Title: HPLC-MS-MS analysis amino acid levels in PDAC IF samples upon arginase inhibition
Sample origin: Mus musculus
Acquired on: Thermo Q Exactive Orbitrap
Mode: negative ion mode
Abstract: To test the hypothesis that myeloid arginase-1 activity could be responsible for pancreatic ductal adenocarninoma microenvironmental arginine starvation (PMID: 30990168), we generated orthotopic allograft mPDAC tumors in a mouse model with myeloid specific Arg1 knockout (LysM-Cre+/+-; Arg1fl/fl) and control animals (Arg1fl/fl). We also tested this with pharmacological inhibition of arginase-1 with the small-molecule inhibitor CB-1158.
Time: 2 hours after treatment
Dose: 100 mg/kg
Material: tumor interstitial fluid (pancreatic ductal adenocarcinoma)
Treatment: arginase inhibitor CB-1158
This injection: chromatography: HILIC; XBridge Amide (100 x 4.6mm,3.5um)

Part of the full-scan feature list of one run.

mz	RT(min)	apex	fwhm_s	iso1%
301.1660	3.64	2.5e5	11	-
338.3148	3.64	2.1e5	7	-
381.2592	3.64	1.7e5	15	-
305.1799	3.64	1.5e5	17	-
97.5755	3.64	1.2e5	6	-
114.9341	3.64	8.8e4	14	-
437.3042	3.66	7.6e5	12	32
335.2958	3.66	7.6e5	12	21
456.2035	3.66	5.8e5	14	-
97.3246	3.66	4.9e5	11	-
275.1685	3.66	2.8e5	17	-
389.5010	3.66	2.8e5	17	-
351.1180	3.66	2.3e5	15	-
69.2978	3.66	2.2e5	11	-
289.1840	3.66	2.2e5	15	-
459.2029	3.66	2.1e5	12	-
420.2974	3.66	2.0e5	11	-
467.2972	3.66	1.8e5	10	-
117.9287	3.66	1.6e5	21	-
211.1341	3.68	6.9e5	15	-
333.2800	3.68	3.6e5	14	-
411.2264	3.68	3.4e5	15	-
333.0077	3.68	2.9e5	10	-
358.2839	3.68	2.1e5	7	-
367.2864	3.68	2.1e5	15	-
200.0105	3.68	1.7e5	10	-
223.0824	3.68	1.4e5	18	-
94.9250	3.68	1.3e5	21	-
403.2717	3.71	5.3e5	11	-
165.0194	3.71	4.3e5	31	-
399.2218	3.71	3.3e5	14	-
297.2803	3.71	3.0e5	8	-
189.9857	3.71	2.5e5	11	-
263.1684	3.71	2.2e5	6	-
251.1295	3.71	1.8e5	12	-
281.1422	3.71	1.6e5	10	-
291.2318	3.71	1.6e5	18	-
343.2856	3.73	7.3e5	11	-
295.2649	3.73	5.0e5	14	-
377.2373	3.73	3.5e5	14	-
109.0294	3.73	3.5e5	14	-
365.2670	3.73	3.4e5	8	-
363.2516	3.73	3.3e5	15	-
245.0127	3.73	2.6e5	14	-
335.1438	3.73	2.2e5	12	-
223.1340	3.73	1.7e5	14	-
324.2550	3.73	1.3e5	10	-
377.1655	3.73	1.2e5	8	-
88.3706	3.73	8.9e4	6	-
363.2101	3.75	6.9e5	11	17
341.2697	3.75	5.8e5	15	-
381.2417	3.75	5.4e5	17	-
385.2366	3.75	4.5e5	15	-
439.2839	3.75	4.3e5	7	-
317.2251	3.75	3.9e5	14	-
75.8101	3.75	3.5e5	11	-
173.9909	3.75	3.3e5	8	-
437.2689	3.75	3.1e5	8	-
70.3138	3.75	2.7e5	13	-
417.2682	3.75	2.4e5	8	-
293.0162	3.75	2.4e5	7	-
342.2099	3.75	2.4e5	13	-
326.2707	3.75	2.3e5	8	-
386.2376	3.75	2.2e5	8	-
315.0645	3.75	2.0e5	17	-
70.8177	3.75	1.9e5	11	-
377.1977	3.75	1.8e5	15	-
110.8990	3.75	1.5e5	13	-
447.1361	3.75	1.5e5	6	-
340.2584	3.75	1.4e5	13	-
315.2095	3.78	6.4e5	13	-
375.2210	3.78	5.4e5	11	-
217.0526	3.78	5.1e5	10	-
351.2207	3.78	4.7e5	14	-
69.8099	3.78	4.2e5	12	-
489.2124	3.78	4.2e5	15	-
463.3277	3.78	4.0e5	11	-
465.1686	3.78	3.2e5	11	-
230.9970	3.78	3.1e5	18	-
192.0667	3.78	2.7e5	13	-
93.0342	3.78	2.7e5	10	-
322.2391	3.78	2.3e5	11	-
333.0896	3.78	2.1e5	11	-
126.9051	3.78	2.1e5	232	-
283.3943	3.78	1.8e5	12	-
230.0127	3.78	1.7e5	8	-
300.7883	3.78	1.4e5	8	-
149.0607	3.78	1.4e5	15	-
252.0098	3.80	6.3e5	11	-
337.2367	3.80	5.5e5	13	-
361.2362	3.80	5.0e5	15	35
361.0017	3.80	4.6e5	8	-
63.8097	3.80	4.4e5	13	-
299.2018	3.80	4.1e5	11	-
171.1028	3.80	3.6e5	27	-
291.0800	3.80	3.0e5	11	-
431.2202	3.80	2.6e5	7	-
281.4198	3.80	2.2e5	12	-
193.0871	3.80	2.1e5	15	-
317.2075	3.80	1.7e5	7	-
